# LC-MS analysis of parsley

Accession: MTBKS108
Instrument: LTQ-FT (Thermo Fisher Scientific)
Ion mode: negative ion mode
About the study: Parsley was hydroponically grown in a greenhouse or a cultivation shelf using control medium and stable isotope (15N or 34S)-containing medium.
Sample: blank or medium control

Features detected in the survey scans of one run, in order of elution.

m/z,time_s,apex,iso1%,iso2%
219.8453,4272,1.1e3,-,-
375.2569,4272,9.4e2,-,-
368.5031,4272,8.2e2,-,-
517.4731,4272,7.7e2,-,-
425.2080,4275,7.8e2,-,-
540.9749,4278,8.6e2,-,-
786.4442,4280,2.5e3,-,-
551.1450,4280,1.0e3,-,-
554.1347,4280,1.0e3,-,-
522.9644,4283,1.4e3,-,-
425.1963,4283,7.7e2,-,-
488.1345,4283,7.6e2,-,-
553.1419,4283,7.5e2,-,-
614.1639,4286,2.5e3,-,-
389.2726,4286,1.5e3,-,-
406.2708,4286,9.2e2,-,-
325.1493,4286,7.8e2,-,-
480.8155,4289,1.0e3,-,-
325.1383,4289,7.9e2,-,-
357.2463,4294,1.7e3,-,-
614.1377,4294,1.6e3,-,-
368.4871,4294,8.2e2,-,-
502.4797,4294,7.8e2,-,-
552.7341,4297,2.3e3,-,-
1381.7933,4297,1.8e3,-,-
789.6135,4297,1.7e3,-,-
345.4603,4297,9.8e2,-,-
394.8133,4297,8.5e2,-,-
420.2419,4297,8.2e2,-,-
690.9143,4300,2.5e3,-,-
502.4864,4300,1.3e3,-,-
530.9668,4303,2.6e3,-,-
450.2251,4303,7.8e2,-,-
219.8454,4306,9.4e2,-,-
1107.4274,4306,8.9e2,-,-
411.2335,4306,8.6e2,-,-
453.2523,4308,2.0e3,-,-
345.4651,4308,9.7e2,-,-
552.7427,4311,2.4e3,-,-
789.6301,4311,1.7e3,-,-
519.9649,4311,8.3e2,-,-
854.4883,4311,8.2e2,-,-
436.2450,4311,8.0e2,-,-
788.4388,4311,7.9e2,-,-
303.1995,4314,2.1e3,-,-
389.2727,4314,1.7e3,-,-
574.9568,4314,1.1e3,-,-
522.1179,4314,8.3e2,-,-
844.0948,4314,8.1e2,-,-
614.1716,4317,2.0e3,-,-
552.7594,4317,1.7e3,-,-
1105.4842,4317,1.6e3,-,-
564.2791,4317,7.7e2,-,-
690.9016,4320,2.3e3,-,-
395.2387,4322,9.4e2,-,-
373.2413,4322,8.5e2,-,-
506.1058,4322,7.3e2,-,-
614.1395,4325,2.5e3,-,-
789.6047,4325,1.7e3,-,-
357.2462,4325,1.5e3,-,-
570.0863,4325,8.9e2,-,-
451.0721,4328,9.0e2,-,-
431.1711,4331,2.0e3,-,-
546.0071,4331,1.5e3,-,-
422.2579,4331,1.0e3,-,-
807.3165,4331,9.0e2,-,-
345.2277,4331,8.8e2,-,-
470.2422,4334,1.3e3,-,-
552.0751,4334,1.1e3,-,-
375.2933,4334,1.0e3,-,-
530.0882,4334,1.0e3,-,-
510.0299,4334,7.6e2,-,-
690.9188,4336,2.6e3,-,-
548.0040,4336,1.2e3,-,-
443.2235,4336,1.2e3,-,-
645.9629,4336,1.2e3,-,-
425.1893,4336,7.6e2,-,-
789.6174,4339,1.8e3,-,-
538.0955,4339,1.2e3,-,-
421.1419,4339,1.1e3,-,-
353.2150,4339,9.7e2,-,-
522.1010,4339,9.5e2,-,-
536.0987,4342,1.2e3,-,-
406.2707,4342,1.0e3,-,-
345.4668,4342,1.0e3,-,-
409.2437,4342,8.2e2,-,-
391.2884,4345,2.1e3,-,-
570.1982,4345,1.8e3,-,-
707.4644,4345,1.0e3,-,-
408.2864,4345,7.9e2,-,-
518.0933,4347,1.5e3,-,-
1107.4426,4347,1.2e3,-,-
359.2621,4347,9.5e2,-,-
506.1055,4347,7.4e2,-,-
742.4734,4350,2.0e3,27,-
393.2230,4350,7.3e2,-,-
419.2467,4356,1.3e3,-,-
522.1198,4358,9.2e2,-,-
325.1840,4361,1.6e3,-,-
371.2258,4361,1.3e3,-,-
